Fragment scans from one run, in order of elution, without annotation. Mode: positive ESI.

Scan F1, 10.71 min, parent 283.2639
283.2627 ... 999; 223.2462 ... 134; 227.1346 ... 129; 165.0885 ... 127; 117.0876 ... 104; 119.0837 ... 104; 154.1253 ... 102; 190.8651 ... 99; 278.1104 ... 83

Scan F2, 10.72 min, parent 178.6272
97.9873 ... 999; 148.1096 ... 803; 162.0899 ... 691; 168.1738 ... 635; 135.1158 ... 616; 130.9997 ... 541; 170.1228 ... 532; 146.9590 ... 383; 158.8354 ... 364; 156.0858 ... 299; 133.0647 ... 280; 170.9519 ... 271; 157.9562 ... 233; 147.8699 ... 224

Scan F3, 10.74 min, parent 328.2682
286.3067 ... 999; 326.3842 ... 720; 320.2822 ... 711; 320.7837 ... 686; 214.0445 ... 618; 279.2099 ... 618; 209.0946 ... 601; 326.2804 ... 576; 137.1265 ... 567; 275.0884 ... 533; 95.0817 ... 525; 319.2564 ... 508; 244.9230 ... 500; 309.7065 ... 491; 310.7300 ... 482; 183.2091 ... 474; 309.2023 ... 465; 285.2799 ... 449; 265.1778 ... 440; 269.2214 ... 432; 326.3396 ... 432; 314.7316 ... 415; 325.2179 ... 415; 217.0599 ... 406; 326.2333 ... 398; 140.1399 ... 389; 271.2039 ... 389; 161.1335 ... 372

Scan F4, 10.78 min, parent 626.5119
327.2285 ... 999; 322.2704 ... 570; 623.0338 ... 326; 329.2429 ... 287; 328.2332 ... 267; 323.2749 ... 202; 325.2169 ... 199; 324.2769 ... 164; 326.2144 ... 107; 624.0300 ... 91; 329.1968 ... 65; 323.1999 ... 51; 289.9461 ... 50; 601.4081 ... 47; 168.0168 ... 44; 330.2543 ... 44; 416.9757 ... 44; 463.3923 ... 43; 623.1042 ... 43; 331.9505 ... 42; 436.9867 ... 42; 460.0098 ... 42; 268.9537 ... 41; 588.1483 ... 41; 185.9562 ... 40; 455.1057 ... 40; 292.9427 ... 39; 330.1587 ... 37

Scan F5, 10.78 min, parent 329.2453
327.2275 ... 999; 329.2455 ... 350; 297.2057 ... 108; 282.2811 ... 90; 178.8871 ... 87; 145.1047 ... 83; 217.1068 ... 81; 129.9971 ... 80; 320.2742 ... 78; 255.1533 ... 77; 147.1182 ... 74; 226.9396 ... 71; 135.1180 ... 69; 286.3067 ... 67; 266.1574 ... 65; 287.3109 ... 65; 304.8955 ... 62; 139.0042 ... 59; 147.0796 ... 58; 225.9692 ... 56; 327.0699 ... 56; 312.1313 ... 55; 201.1624 ... 50; 254.0958 ... 40; 287.7239 ... 40; 187.2285 ... 37

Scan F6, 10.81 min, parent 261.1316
261.1299 ... 999; 112.9851 ... 151; 180.9480 ... 149; 144.0948 ... 142; 243.2162 ... 139; 259.2769 ... 137; 251.0847 ... 135; 110.0658 ... 130; 259.0912 ... 127; 259.1361 ... 122; 259.2450 ... 115; 230.0985 ... 96; 233.1121 ... 79; 204.0746 ... 77; 140.9610 ... 70; 218.0903 ... 67; 241.9639 ... 55

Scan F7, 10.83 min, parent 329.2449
329.2432 ... 999; 327.2279 ... 405; 286.3039 ... 108; 304.2947 ... 105; 321.1439 ... 103; 263.7279 ... 90; 271.2400 ... 90; 287.3106 ... 88; 206.1124 ... 83; 237.2260 ... 83; 306.1548 ... 82; 107.0921 ... 77; 327.3327 ... 73; 148.8686 ... 71; 219.2086 ... 70; 284.2003 ... 70; 139.9114 ... 68; 199.1464 ... 60; 225.8855 ... 57; 280.9052 ... 54; 288.3082 ... 54; 310.3127 ... 54

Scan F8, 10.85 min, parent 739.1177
172.1155 ... 999; 739.1122 ... 458; 401.0217 ... 361; 116.0516 ... 286; 403.0202 ... 150; 421.0239 ... 109; 420.0267 ... 107; 404.0314 ... 100; 173.1177 ... 97; 419.0378 ... 90; 402.0296 ... 77; 410.8835 ... 68; 622.0315 ... 66; 174.1074 ... 64; 442.2945 ... 61; 376.3192 ... 59; 401.0714 ... 59; 735.5620 ... 59; 393.2778 ... 58; 660.3060 ... 58; 437.1614 ... 56; 405.0189 ... 55; 506.9816 ... 55; 678.8603 ... 55; 549.3535 ... 54; 633.1695 ... 54; 634.8382 ... 54; 672.7347 ... 54

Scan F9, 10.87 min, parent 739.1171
172.1142 ... 999; 401.0240 ... 761; 116.0529 ... 478; 739.1135 ... 403; 419.0308 ... 237; 403.0177 ... 220; 402.0218 ... 161; 376.3138 ... 157; 173.1216 ... 115; 57.0724 ... 98; 276.2018 ... 83; 335.6810 ... 80; 283.1511 ... 64; 736.2976 ... 64; 172.1560 ... 63; 404.0244 ... 62; 443.0901 ... 62; 421.0370 ... 60; 556.4852 ... 60; 396.7704 ... 59; 437.2737 ... 59; 299.2437 ... 57; 174.1123 ... 56; 175.1089 ... 56; 399.1883 ... 54; 405.3032 ... 53; 407.1765 ... 52; 389.3174 ... 51

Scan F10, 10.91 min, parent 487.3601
487.3581 ... 999; 396.4376 ... 240; 116.0604 ... 211; 465.2448 ... 211; 446.9860 ... 201; 467.5270 ... 198; 469.3490 ... 191; 141.0815 ... 188; 143.0646 ... 182; 121.0681 ... 175; 212.1619 ... 172; 315.1836 ... 172; 163.1481 ... 169; 421.1817 ... 169; 462.0052 ... 165; 191.0465 ... 156; 445.9938 ... 152; 172.1143 ... 149; 152.0690 ... 146; 258.8253 ... 143; 380.8506 ... 143; 418.8772 ... 143; 291.2352 ... 140; 305.1596 ... 140; 375.9225 ... 140; 413.8701 ... 140; 449.2865 ... 130; 448.2410 ... 126

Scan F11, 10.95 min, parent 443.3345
401.2129 ... 999; 281.1940 ... 815; 430.3518 ... 751; 231.9196 ... 591; 174.9905 ... 568; 404.0145 ... 520; 408.0005 ... 520; 264.9058 ... 511; 273.0623 ... 495; 351.7599 ... 495; 359.1516 ... 488; 426.3195 ... 479; 319.1002 ... 472; 403.0101 ... 439; 376.0464 ... 432; 398.9104 ... 432; 438.8528 ... 424; 355.1573 ... 416; 281.1489 ... 408; 287.1842 ... 408; 437.4032 ... 408; 310.3094 ... 399; 317.2016 ... 399; 337.9349 ... 392; 172.1170 ... 376; 301.1888 ... 376; 253.1895 ... 368; 289.9259 ... 368

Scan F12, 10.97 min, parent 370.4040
370.4031 ... 999; 327.2320 ... 154; 329.2444 ... 109; 329.9846 ... 73; 160.9845 ... 66; 184.2072 ... 64; 281.8667 ... 64; 338.9920 ... 62; 330.0099 ... 61; 202.2146 ... 60; 333.9639 ... 60; 340.2435 ... 58; 364.1585 ... 57; 257.0770 ... 56; 329.7135 ... 56; 203.2254 ... 55; 272.0962 ... 55; 357.9982 ... 53; 225.2250 ... 51; 315.2261 ... 51; 223.1183 ... 50; 247.9316 ... 50; 288.9270 ... 50; 190.9008 ... 49; 331.2112 ... 49; 115.9532 ... 48; 331.9542 ... 48; 349.0073 ... 48

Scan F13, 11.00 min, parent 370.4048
370.4041 ... 999; 202.2146 ... 366; 358.0030 ... 235; 327.2285 ... 227; 230.2444 ... 124; 328.2384 ... 104; 327.9091 ... 100; 360.0118 ... 100; 131.0817 ... 99; 230.2687 ... 97; 306.9912 ... 90; 339.0185 ... 89; 329.2547 ... 88; 311.2249 ... 83; 340.0674 ... 83; 159.1163 ... 82; 292.8678 ... 82; 325.1938 ... 82; 219.1909 ... 81; 246.8642 ... 81; 293.8836 ... 79; 342.9323 ... 77; 96.0955 ... 75; 359.2478 ... 75; 97.9952 ... 74; 217.8788 ... 74; 218.2021 ... 74; 240.8600 ... 74

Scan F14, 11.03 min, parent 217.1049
217.1051 ... 999; 131.0385 ... 132; 157.0945 ... 122; 186.9183 ... 122; 156.8926 ... 112; 110.9760 ... 102; 132.8995 ... 102; 155.0879 ... 100; 206.1068 ... 87; 181.0525 ... 47

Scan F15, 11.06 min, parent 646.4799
644.0073 ... 999; 345.1063 ... 471; 346.1083 ... 153; 329.2412 ... 125; 105.0752 ... 117; 327.2277 ... 96; 448.2834 ... 90; 271.2300 ... 89; 644.8969 ... 87; 305.2433 ... 86; 536.9699 ... 84; 502.6981 ... 83; 240.2334 ... 80; 157.1393 ... 78; 627.7332 ... 78; 156.1378 ... 77; 643.4470 ... 77; 100.0728 ... 75; 360.1592 ... 75; 599.0729 ... 72; 311.1197 ... 71; 140.0645 ... 69; 569.4901 ... 66; 276.9500 ... 65; 462.2964 ... 65; 582.1597 ... 65; 315.2298 ... 63; 323.1980 ... 63

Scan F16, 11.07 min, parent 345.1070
345.1063 ... 999; 156.1376 ... 179; 157.1425 ... 54; 139.9868 ... 38; 264.1289 ... 38; 304.1143 ... 33; 313.0885 ... 31; 105.0343 ... 29; 270.9189 ... 29; 163.0694 ... 27; 263.2498 ... 27; 343.2255 ... 27; 286.3180 ... 27; 100.0736 ... 26; 290.2715 ... 26; 328.3056 ... 26; 147.1158 ... 25; 209.1061 ... 24; 262.9367 ... 23; 294.8260 ... 23; 113.0761 ... 23; 189.9314 ... 23; 264.2647 ... 22; 209.0400 ... 21; 297.9095 ... 21; 167.9880 ... 19; 311.1196 ... 19; 301.2163 ... 18

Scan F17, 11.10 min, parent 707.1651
707.1628 ... 999; 156.1389 ... 469; 403.0630 ... 327; 184.0718 ... 157; 345.1038 ... 136; 705.5696 ... 133; 421.1900 ... 111; 280.9285 ... 107; 703.5634 ... 103; 646.0190 ... 97; 161.9657 ... 92; 220.0580 ... 89; 530.8261 ... 89; 418.8244 ... 88; 448.8817 ... 86; 388.2776 ... 85; 643.9995 ... 85; 377.2589 ... 83; 404.8987 ... 81; 642.1249 ... 81; 381.2509 ... 79; 680.3702 ... 79; 413.0770 ... 78; 167.9905 ... 76; 382.2482 ... 76; 704.5654 ... 76; 260.9171 ... 75; 366.1398 ... 75

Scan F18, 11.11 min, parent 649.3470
345.1055 ... 999; 346.1078 ... 283; 329.2483 ... 238; 327.2270 ... 191; 347.0994 ... 158; 157.1451 ... 99; 582.1567 ... 99; 156.1380 ... 84; 354.2612 ... 73; 101.0826 ... 71; 603.9829 ... 71; 348.1031 ... 68; 496.8562 ... 68; 345.2580 ... 67; 569.1954 ... 67; 588.1193 ... 67; 588.6600 ... 67; 325.2656 ... 63; 345.0140 ... 63; 448.2916 ... 63; 236.9319 ... 62; 346.2238 ... 62; 271.2276 ... 60; 376.2507 ... 60; 506.4606 ... 60; 502.4168 ... 58; 243.2099 ... 55; 584.7746 ... 53

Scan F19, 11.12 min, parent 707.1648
707.1601 ... 999; 184.0745 ... 733; 156.1392 ... 621; 703.5899 ... 302; 345.1084 ... 276; 366.1589 ... 177; 564.5216 ... 167; 157.1448 ... 165; 386.0360 ... 152; 622.9155 ... 152; 383.2314 ... 150; 705.5790 ... 145; 261.9308 ... 134; 300.0465 ... 134; 458.8155 ... 134; 621.7736 ... 134; 622.0416 ... 134; 330.2449 ... 124; 563.5405 ... 124; 580.3699 ... 122; 373.8804 ... 119; 382.2708 ... 119; 558.8918 ... 117; 414.0444 ... 114; 664.9733 ... 114; 283.1747 ... 112; 387.0478 ... 112; 403.0555 ... 112

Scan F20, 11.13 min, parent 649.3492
345.1065 ... 999; 346.1090 ... 160; 156.1349 ... 153; 327.2278 ... 136; 347.1072 ... 135; 329.2418 ... 100; 505.4605 ... 73; 523.3103 ... 73; 157.1403 ... 72; 309.2059 ... 70; 100.0767 ... 69; 271.2257 ... 69; 647.5072 ... 68; 191.1841 ... 64; 576.3686 ... 61; 272.9964 ... 60; 321.1404 ... 59; 174.9957 ... 58; 419.2970 ... 57; 584.8228 ... 57; 344.1865 ... 55; 569.9745 ... 54; 351.2392 ... 53; 376.2662 ... 53; 348.3602 ... 49; 325.2740 ... 48; 330.2557 ... 47; 645.4022 ... 47

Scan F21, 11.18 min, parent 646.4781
644.0058 ... 999; 345.1077 ... 606; 271.2253 ... 240; 505.4630 ... 153; 627.7926 ... 149; 551.4359 ... 147; 347.0946 ... 145; 483.4838 ... 140; 628.4810 ... 140; 297.2434 ... 138; 348.2858 ... 138; 407.2247 ... 134; 233.2397 ... 130; 346.0979 ... 127; 603.0344 ... 127; 317.2540 ... 125; 597.7289 ... 119; 347.2948 ... 114; 323.2014 ... 112; 329.2419 ... 112; 642.8967 ... 112; 317.1777 ... 110; 352.2003 ... 110; 431.1941 ... 110; 444.9437 ... 108; 450.2996 ... 108; 207.0620 ... 106; 325.2120 ... 106

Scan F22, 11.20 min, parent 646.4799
644.0129 ... 999; 325.2736 ... 260; 271.2249 ... 198; 375.3017 ... 198; 345.1043 ... 166; 374.2996 ... 164; 309.2304 ... 158; 294.2761 ... 137; 330.2666 ... 137; 495.1808 ... 129; 361.0170 ... 123; 270.1628 ... 121; 377.0696 ... 119; 329.9592 ... 117; 172.0726 ... 114; 327.2247 ... 114; 278.2830 ... 112; 644.4581 ... 112; 273.2431 ... 108; 282.1173 ... 106; 581.0508 ... 104; 585.4294 ... 104; 322.2845 ... 102; 541.2672 ... 102; 329.2366 ... 100; 343.2309 ... 96; 490.9076 ... 96; 559.1270 ... 96

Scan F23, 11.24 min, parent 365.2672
365.2656 ... 999; 323.1890 ... 87; 303.1467 ... 84; 336.6664 ... 76; 238.9550 ... 66; 285.9208 ... 59; 167.9983 ... 58; 251.0514 ... 55; 161.9860 ... 54; 180.1698 ... 52; 309.1850 ... 51; 344.2158 ... 51; 362.7543 ... 51; 276.9036 ... 49; 335.7031 ... 49; 335.2912 ... 47; 170.9961 ... 46; 277.9378 ... 46; 231.9074 ... 45; 270.2217 ... 45; 290.0187 ... 45; 293.1336 ... 45; 335.2074 ... 44; 242.9214 ... 43; 358.1941 ... 43; 285.1370 ... 42; 277.0427 ... 41; 305.1633 ... 41

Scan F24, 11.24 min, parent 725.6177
374.2992 ... 999; 375.3031 ... 275; 723.5604 ... 103; 457.2779 ... 94; 148.9926 ... 87; 228.1495 ... 87; 323.2087 ... 87; 463.0969 ... 87; 382.2542 ... 85; 637.1422 ... 84; 242.9338 ... 82; 376.3059 ... 81; 427.7546 ... 81; 300.9262 ... 79; 383.1653 ... 78; 415.2602 ... 78; 622.0318 ... 78; 226.9636 ... 76; 146.9783 ... 75; 269.9240 ... 75; 385.2289 ... 75; 629.1849 ... 75; 308.2932 ... 73; 441.1320 ... 73; 564.0604 ... 70; 542.4904 ... 69; 560.5115 ... 69; 659.9996 ... 69

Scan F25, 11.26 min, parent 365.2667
365.2654 ... 999; 326.2189 ... 86; 327.2448 ... 60; 309.2180 ... 49; 97.9932 ... 46; 236.9932 ... 46; 302.2637 ... 46; 291.1572 ... 44; 325.2106 ... 44; 343.1534 ... 43; 326.8612 ... 42; 363.2142 ... 41; 240.2303 ... 41; 303.2021 ... 41; 154.9739 ... 40; 322.0969 ... 40; 347.7475 ... 39; 286.3112 ... 39; 254.7243 ... 37; 114.9546 ... 37; 145.1071 ... 37; 299.1405 ... 37; 321.1261 ... 37; 345.2506 ... 37; 251.0531 ... 36; 285.0800 ... 36; 308.1884 ... 36; 195.1061 ... 34

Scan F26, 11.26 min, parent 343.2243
343.2238 ... 999; 325.2682 ... 400; 251.2359 ... 293; 135.1152 ... 236; 326.2842 ... 132; 233.2239 ... 125; 341.2562 ... 114; 341.2187 ... 88; 151.1512 ... 82; 95.0929 ... 81; 163.0750 ... 79; 136.1309 ... 76; 200.1250 ... 75; 121.1007 ... 71; 152.1501 ... 69; 115.0827 ... 67; 149.1295 ... 67; 278.0838 ... 67; 124.1200 ... 66; 166.0128 ... 66; 190.8678 ... 66; 327.2679 ... 66; 254.0599 ... 65; 277.0757 ... 63; 301.2128 ... 62; 169.1922 ... 60; 123.1154 ... 59; 175.1063 ... 59

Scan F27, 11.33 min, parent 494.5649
494.5670 ... 999; 353.2916 ... 176; 491.3267 ... 170; 388.9484 ... 148; 460.3042 ... 144; 173.0764 ... 139; 323.1119 ... 126; 194.9948 ... 124; 450.8318 ... 124; 321.2365 ... 115; 451.2037 ... 115; 347.1353 ... 113; 394.3915 ... 113; 222.1917 ... 111; 389.2428 ... 111; 232.8933 ... 109; 321.9003 ... 109; 372.8842 ... 104; 455.3263 ... 104; 454.1847 ... 102; 240.1315 ... 96; 329.0668 ... 96; 479.3441 ... 96; 262.0370 ... 94; 292.0168 ... 91; 267.8712 ... 89; 293.1777 ... 89; 492.5226 ... 89

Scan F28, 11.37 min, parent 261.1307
261.1302 ... 999; 228.1554 ... 140; 259.2899 ... 110; 128.9893 ... 91; 202.9276 ... 91; 237.1249 ... 70; 148.1152 ... 61; 258.2814 ... 61; 253.1006 ... 58; 174.9904 ... 53

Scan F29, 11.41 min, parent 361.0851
172.1152 ... 999; 116.0520 ... 152; 361.0810 ... 121; 173.1186 ... 97; 117.0530 ... 69; 174.1140 ... 65; 284.8817 ... 26; 107.9671 ... 23; 278.2829 ... 20; 352.0023 ... 20; 165.0295 ... 20; 349.7916 ... 20; 192.9576 ... 20; 210.0251 ... 20; 285.8500 ... 19; 118.0503 ... 19; 136.9308 ... 19; 199.0734 ... 19; 330.1290 ... 19; 116.0818 ... 18; 175.1141 ... 18; 359.3210 ... 18; 320.9013 ... 17; 119.0814 ... 17; 226.9515 ... 17; 353.9653 ... 17; 359.3587 ... 17; 99.9911 ... 16

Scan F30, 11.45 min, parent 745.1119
172.1149 ... 999; 743.1138 ... 733; 741.1165 ... 628; 742.1125 ... 579; 403.0197 ... 469; 116.0525 ... 404; 405.0190 ... 292; 173.1185 ... 227; 174.1124 ... 224; 184.0741 ... 186; 404.0210 ... 184; 402.0235 ... 179; 421.0470 ... 104; 602.5457 ... 96; 603.5238 ... 94; 401.0249 ... 91; 421.0191 ... 79; 423.0278 ... 74; 347.2725 ... 69; 408.3138 ... 69; 118.0456 ... 68; 419.0346 ... 68; 323.3159 ... 67; 684.1857 ... 67; 582.0105 ... 66; 745.1008 ... 66; 172.1999 ... 65; 277.1751 ... 65

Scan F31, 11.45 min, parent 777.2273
439.1299 ... 999; 441.1338 ... 758; 172.1133 ... 413; 440.1322 ... 249; 116.0512 ... 191; 442.1368 ... 170; 173.1199 ... 131; 415.0248 ... 122; 431.3966 ... 120; 440.5092 ... 120; 140.1397 ... 114; 382.0595 ... 106; 645.0633 ... 106; 774.4296 ... 104; 442.0267 ... 100; 211.9706 ... 99; 438.4814 ... 97; 775.4656 ... 97; 226.9485 ... 95; 361.0842 ... 95; 616.2130 ... 95; 691.9326 ... 95; 441.2976 ... 89; 774.5361 ... 89; 156.1404 ... 87; 287.0187 ... 87; 443.1362 ... 87; 721.9656 ... 87

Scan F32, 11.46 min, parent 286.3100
286.3087 ... 999; 226.2496 ... 92; 270.2314 ... 91; 269.2214 ... 89; 169.0989 ... 75; 164.0875 ... 73; 190.1316 ... 70; 113.0570 ... 68; 283.1143 ... 68; 137.1032 ... 66; 143.0836 ... 64; 115.0549 ... 61; 145.0639 ... 61; 185.1327 ... 61; 271.2488 ... 61; 117.0681 ... 60; 131.0885 ... 60; 201.0213 ... 58; 161.0960 ... 57; 189.1258 ... 57; 255.2009 ... 57; 284.2104 ... 56; 188.1336 ... 55; 230.7661 ... 55; 139.1145 ... 54; 217.1625 ... 51; 220.9386 ... 51; 241.9514 ... 51

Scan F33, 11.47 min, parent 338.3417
172.1143 ... 999; 116.0533 ... 302; 173.1176 ... 154; 117.0595 ... 124; 198.1394 ... 85; 140.1163 ... 82; 299.9533 ... 77; 174.1201 ... 73; 258.9503 ... 70; 111.1185 ... 69; 209.1320 ... 68; 249.9034 ... 65; 166.9835 ... 63; 212.1967 ... 61; 313.2011 ... 61; 296.2492 ... 60; 323.1477 ... 58; 93.0684 ... 56; 241.9793 ... 56; 191.9774 ... 54; 142.9503 ... 52; 303.3095 ... 50; 257.8913 ... 47; 273.2200 ... 47; 142.0523 ... 45; 172.0516 ... 45; 297.2194 ... 45; 230.9112 ... 41

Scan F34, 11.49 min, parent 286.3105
286.3109 ... 999; 187.1468 ... 166; 226.2603 ... 114; 142.0879 ... 107; 269.2273 ... 107; 264.1126 ... 103; 284.2956 ... 100; 103.0712 ... 98; 214.9131 ... 98; 176.9334 ... 96; 267.2225 ... 96; 101.0586 ... 93; 173.1367 ... 92; 276.1490 ... 92; 110.0491 ... 90; 135.0776 ... 89; 241.9607 ... 85; 137.1311 ... 82; 149.1456 ... 82; 181.1595 ... 82; 244.1730 ... 82; 123.0779 ... 81; 144.0972 ... 81; 213.0789 ... 81; 125.1286 ... 79; 213.1661 ... 79; 259.2354 ... 79; 220.9293 ... 77

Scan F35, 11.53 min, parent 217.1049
217.1045 ... 999; 159.1013 ... 120; 164.0876 ... 115; 204.1287 ... 100; 194.1233 ... 90; 186.1056 ... 89; 97.9913 ... 74; 105.0711 ... 74; 190.1592 ... 72; 194.9727 ... 72; 215.1292 ... 64; 203.1290 ... 61

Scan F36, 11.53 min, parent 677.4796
677.4783 ... 999; 374.2982 ... 258; 367.2528 ... 135; 535.5237 ... 127; 116.0519 ... 123; 238.1435 ... 122; 375.3172 ... 116; 610.6828 ... 116; 622.0120 ... 103; 162.9424 ... 100; 358.8460 ... 100; 403.0190 ... 98; 177.1612 ... 96; 194.9310 ... 96; 120.0761 ... 94; 422.2732 ... 94; 140.0669 ... 92; 613.4302 ... 92; 634.8536 ... 92; 442.9061 ... 90; 156.0187 ... 87; 226.9517 ... 85; 315.1344 ... 85; 610.9189 ... 83; 331.2258 ... 81; 441.1696 ... 81; 464.8460 ... 81; 675.3909 ... 81

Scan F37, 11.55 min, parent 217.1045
217.1050 ... 999; 134.9400 ... 210; 132.9569 ... 116; 148.1145 ... 111; 173.0845 ... 107; 193.0025 ... 107; 128.9849 ... 99; 187.1034 ... 99; 153.1263 ... 97; 174.9774 ... 97; 215.0913 ... 89; 150.9130 ... 87

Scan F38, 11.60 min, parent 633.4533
633.4542 ... 999; 353.2622 ... 185; 351.3046 ... 171; 221.1399 ... 161; 350.3013 ... 161; 353.2170 ... 153; 526.8309 ... 151; 309.8537 ... 148; 318.9153 ... 148; 228.1284 ... 143; 614.0218 ... 143; 615.5071 ... 143; 277.9213 ... 141; 298.8928 ... 134; 354.2801 ... 131; 345.2359 ... 129; 567.3359 ... 129; 359.2533 ... 126; 456.1508 ... 121; 240.9898 ... 114; 329.2479 ... 109; 467.2046 ... 109; 516.8430 ... 106; 522.9508 ... 106; 337.1048 ... 104; 487.8083 ... 101; 558.8495 ... 99; 327.2212 ... 96

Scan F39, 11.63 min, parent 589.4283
589.4282 ... 999; 304.2600 ... 287; 305.2605 ... 180; 587.8802 ... 155; 309.2168 ... 147; 174.1359 ... 145; 242.1652 ... 128; 427.8369 ... 115; 587.0323 ... 115; 545.2148 ... 113; 295.9275 ... 109; 587.3524 ... 109; 285.1541 ... 107; 236.1576 ... 105; 511.3604 ... 105; 281.1522 ... 103; 523.1329 ... 101; 545.8981 ... 100; 341.1767 ... 96; 508.8971 ... 96; 309.2725 ... 92; 587.5453 ... 92; 542.9540 ... 88; 353.1684 ... 86; 355.7913 ... 86; 428.9491 ... 86; 587.8397 ... 86; 189.0466 ... 84

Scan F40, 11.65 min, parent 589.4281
589.4258 ... 999; 305.2606 ... 240; 304.2591 ... 205; 344.1865 ... 135; 365.1493 ... 123; 587.4758 ... 106; 549.2836 ... 104; 252.1517 ... 101; 417.9695 ... 101; 349.9741 ... 99; 172.1169 ... 97; 327.2211 ... 96; 457.8823 ... 94; 309.2199 ... 84; 209.0687 ... 82; 367.2069 ... 82; 396.2990 ... 80; 184.0667 ... 75; 277.1852 ... 75; 345.1027 ... 75; 525.3929 ... 75; 340.1444 ... 74; 484.1974 ... 74; 542.1566 ... 74; 390.8466 ... 72; 489.0045 ... 72; 524.1209 ... 72; 410.8594 ... 70

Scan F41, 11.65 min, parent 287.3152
287.3150 ... 999; 231.1775 ... 472; 171.1158 ... 463; 285.2178 ... 404; 121.1010 ... 374; 269.2247 ... 327; 203.1431 ... 315; 163.1533 ... 298; 161.0931 ... 289; 107.0843 ... 285; 144.0996 ... 281; 191.1415 ... 264; 163.1075 ... 259; 189.1615 ... 255; 93.0703 ... 242; 244.2135 ... 242; 150.1023 ... 234; 183.1206 ... 230; 220.9387 ... 225; 141.8958 ... 221; 285.2794 ... 221; 139.1146 ... 217; 175.1536 ... 213; 175.1031 ... 204; 232.1862 ... 204; 258.9215 ... 204; 123.0801 ... 200; 109.1018 ... 196

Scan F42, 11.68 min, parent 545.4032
545.4012 ... 999; 478.8911 ... 98; 109.1033 ... 97; 522.2999 ... 97; 172.1187 ... 90; 261.1647 ... 90; 505.1505 ... 86; 511.3916 ... 86; 366.9094 ... 84; 379.1863 ... 81; 116.0497 ... 77; 467.2259 ... 76; 483.3481 ... 73; 519.1799 ... 73; 506.3724 ... 71; 525.9175 ... 71; 180.0042 ... 66; 523.3511 ... 66; 543.3434 ... 66; 312.9546 ... 61; 418.8854 ... 61; 452.2231 ... 60; 470.7730 ... 56; 542.4577 ... 56; 381.1693 ... 55; 188.9917 ... 53; 456.4652 ... 53; 466.8646 ... 50

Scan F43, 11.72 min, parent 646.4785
644.0109 ... 999; 505.4537 ... 205; 549.8623 ... 182; 394.2312 ... 177; 448.2871 ... 166; 193.0932 ... 161; 395.2578 ... 161; 632.6341 ... 161; 325.2873 ... 159; 271.2232 ... 154; 635.8016 ... 154; 362.2281 ... 138; 449.2868 ... 135; 523.9388 ... 135; 539.9948 ... 135; 161.1209 ... 133; 259.1586 ... 133; 322.2220 ... 130; 376.3105 ... 127; 444.8474 ... 127; 522.7960 ... 127; 251.2487 ... 125; 588.3995 ... 120; 198.9780 ... 117; 450.2971 ... 117; 644.4521 ... 117; 135.1134 ... 114; 273.2366 ... 114

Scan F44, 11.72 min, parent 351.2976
309.2200 ... 999; 327.2238 ... 313; 310.2211 ... 297; 351.3008 ... 173; 301.2888 ... 168; 95.0875 ... 166; 181.9507 ... 166; 319.9076 ... 161; 349.1928 ... 161; 282.2798 ... 154; 184.0695 ... 152; 235.9160 ... 152; 215.0941 ... 150; 324.8566 ... 150; 198.0107 ... 147; 293.1949 ... 138; 150.1292 ... 129; 271.2499 ... 129; 165.0552 ... 126; 233.1516 ... 126; 125.0018 ... 122; 149.0557 ... 122; 195.1728 ... 119; 311.2320 ... 117; 308.2129 ... 115; 321.2617 ... 112; 177.1665 ... 110; 282.8466 ... 110

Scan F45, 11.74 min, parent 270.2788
270.2766 ... 999; 185.0726 ... 162; 133.1014 ... 145; 259.0433 ... 145; 147.1183 ... 142; 169.0938 ... 131; 135.1204 ... 125; 145.1000 ... 125; 203.8956 ... 118; 158.1488 ... 116; 268.3021 ... 116; 176.9441 ... 114; 136.0079 ... 110; 156.9797 ... 110; 188.1911 ... 101; 156.0908 ... 99; 160.0869 ... 99; 228.2312 ... 99; 229.1878 ... 96; 206.9333 ... 94; 249.0140 ... 94; 229.2149 ... 90; 215.1817 ... 88; 228.1104 ... 88; 185.1322 ... 75; 131.0818 ... 70

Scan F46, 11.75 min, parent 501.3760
501.3777 ... 999; 352.9403 ... 158; 454.7832 ... 152; 496.1425 ... 140; 309.1990 ... 136; 453.7483 ... 134; 158.9683 ... 128; 371.7670 ... 128; 478.2209 ... 124; 310.3023 ... 120; 179.1748 ... 116; 447.1674 ... 112; 420.1697 ... 110; 455.1101 ... 108; 319.0006 ... 106; 499.3437 ... 106; 357.2644 ... 104; 337.1085 ... 98; 377.1315 ... 96; 218.0404 ... 90; 479.7890 ... 90; 101.9630 ... 88; 173.1158 ... 88; 297.1407 ... 86; 311.3093 ... 84; 414.9196 ... 84; 388.9369 ... 78; 250.8766 ... 76

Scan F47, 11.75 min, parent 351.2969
309.2183 ... 999; 310.2228 ... 486; 327.2299 ... 218; 328.2449 ... 192; 184.0738 ... 109; 349.1823 ... 104; 300.2259 ... 95; 266.9113 ... 86; 328.7710 ... 86; 332.7779 ... 82; 349.2155 ... 73; 264.9673 ... 71; 330.9180 ... 71; 330.6538 ... 69; 313.2945 ... 67; 286.8402 ... 66; 292.2620 ... 66; 331.3068 ... 66; 337.3012 ... 64; 116.9734 ... 63; 349.3453 ... 63; 233.1820 ... 62; 264.2648 ... 62; 269.8783 ... 62; 349.2836 ... 62; 105.0690 ... 61; 286.9582 ... 59; 301.0782 ... 59

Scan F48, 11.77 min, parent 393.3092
393.3040 ... 999; 226.2135 ... 175; 124.9974 ... 122; 227.2216 ... 122; 258.9697 ... 102; 152.0397 ... 100; 174.1386 ... 100; 285.1732 ... 100; 372.2815 ... 97; 283.2786 ... 95; 345.1843 ... 95; 354.9360 ... 94; 184.0668 ... 87; 228.2209 ... 87; 137.0194 ... 86; 381.2667 ... 86; 131.9651 ... 84; 159.1189 ... 84; 203.0468 ... 84; 349.2263 ... 84; 371.9781 ... 83; 289.2452 ... 76; 350.8759 ... 76; 107.0860 ... 75; 247.1552 ... 75; 391.3143 ... 71; 212.9426 ... 70; 390.4023 ... 70

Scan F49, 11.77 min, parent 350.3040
309.2164 ... 999; 310.2179 ... 424; 327.2281 ... 183; 341.0224 ... 155; 350.3023 ... 137; 183.1150 ... 116; 236.9688 ... 116; 130.0335 ... 107; 315.7813 ... 106; 333.2791 ... 106; 218.1257 ... 102; 303.7778 ... 98; 262.9207 ... 91; 291.9151 ... 91; 264.2357 ... 90; 305.1147 ... 88; 309.2761 ... 83; 264.1193 ... 81; 331.2006 ... 81; 337.1707 ... 81; 131.0772 ... 79; 329.2296 ... 79; 348.2972 ... 79; 347.1838 ... 77; 347.2432 ... 77; 230.0986 ... 70; 328.2297 ... 70; 336.3928 ... 70

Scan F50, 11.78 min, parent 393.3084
393.3090 ... 999; 226.2157 ... 274; 282.2765 ... 68; 227.2185 ... 64; 391.2993 ... 63; 283.2809 ... 59; 339.0003 ... 58; 280.9787 ... 50; 380.2608 ... 48; 181.0900 ... 47; 355.2210 ... 46; 125.0375 ... 45; 164.9504 ... 45; 167.0376 ... 44; 321.1833 ... 44; 268.9833 ... 41; 296.2597 ... 41; 376.2432 ... 41; 349.0067 ... 41; 301.8453 ... 40; 358.0082 ... 38; 221.0305 ... 37; 297.9886 ... 37; 264.2681 ... 35; 269.9372 ... 35; 351.0212 ... 35; 184.0722 ... 35; 374.8393 ... 35

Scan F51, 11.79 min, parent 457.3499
457.3480 ... 999; 295.1474 ... 177; 283.2652 ... 175; 313.1133 ... 170; 226.1758 ... 160; 162.9500 ... 156; 213.0036 ... 153; 264.9608 ... 153; 436.2260 ... 151; 439.1780 ... 146; 309.2235 ... 139; 311.6852 ... 132; 380.1211 ... 132; 425.1508 ... 132; 252.1866 ... 129; 135.0047 ... 127; 444.3355 ... 127; 416.0556 ... 125; 454.3590 ... 120; 238.9554 ... 115; 439.3574 ... 115; 413.9271 ... 113; 427.1457 ... 113; 435.3369 ... 113; 455.2121 ... 113; 455.2980 ... 108; 159.1164 ... 105; 293.2086 ... 103

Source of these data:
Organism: Veillonella sp. 6127
MS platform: maXis
Preparation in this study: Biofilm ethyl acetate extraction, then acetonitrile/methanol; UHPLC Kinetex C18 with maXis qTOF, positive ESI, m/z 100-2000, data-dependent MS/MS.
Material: biofilm extract
Title: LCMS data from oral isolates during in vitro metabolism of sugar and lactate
